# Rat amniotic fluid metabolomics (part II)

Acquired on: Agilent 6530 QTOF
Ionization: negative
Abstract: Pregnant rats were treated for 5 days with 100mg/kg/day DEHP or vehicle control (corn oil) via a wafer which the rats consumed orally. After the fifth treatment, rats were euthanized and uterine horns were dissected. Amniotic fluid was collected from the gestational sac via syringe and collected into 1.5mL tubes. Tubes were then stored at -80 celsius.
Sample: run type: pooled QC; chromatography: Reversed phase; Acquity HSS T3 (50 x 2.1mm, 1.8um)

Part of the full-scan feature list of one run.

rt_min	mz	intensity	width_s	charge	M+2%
23.24	132.869	3.9e3	146	-	-
23.24	203.885	3.4e3	4	-	-
23.24	159.947	2.5e3	6	-	-
23.24	193.857	2.3e3	9	-	-
23.24	173.958	2.1e3	12	-	-
23.24	215.869	2.0e3	3	-	-
23.24	209.833	2.0e3	4	-	-
23.24	153.869	1.7e3	5	-	-
23.24	197.808	1.6e3	5	-	-
23.24	459.222	1.3e3	8	-	-
23.24	218.958	1.2e3	16	-	-
23.25	149.918	1.7e3	8	-	-
23.25	507.224	1.0e3	3	-	-
23.25	271.836	1.0e3	7	-	-
23.25	269.839	9.9e2	20	-	-
23.26	207.923	1.4e3	6	-	-
23.26	409.305	1.0e3	4	-	-
23.26	203.972	9.5e2	15	-	-
23.27	481.214	1.1e3	6	-	-
23.29	148.931	1.2e3	8	-	-
23.29	316.948	9.6e2	8	-	-
23.30	379.156	1.1e3	26	-	-
23.31	297.279	2.4e3	7	-	-
23.31	194.924	1.3e3	41	-	-
23.32	256.236	1.5e3	14	-	-
23.32	218.954	1.3e3	14	-	-
23.36	198.931	1.2e3	45	-	-
23.36	207.924	1.1e3	5	-	-
23.37	335.296	2.0e3	3	-	-
23.37	591.390	1.8e3	5	-	-
23.37	215.873	1.0e3	3	-	-
23.39	385.311	3.0e3	4	1	-
23.39	233.860	1.2e3	18	-	-
23.39	885.553	9.7e2	10	-	-
23.39	138.895	2.3e3	13	-	-
23.39	218.958	1.0e3	4	-	-
23.40	132.936	3.6e3	4	-	-
23.40	148.932	1.3e3	5	-	-
23.40	550.861	1.0e3	32	-	-
23.40	516.186	9.6e2	11	-	-
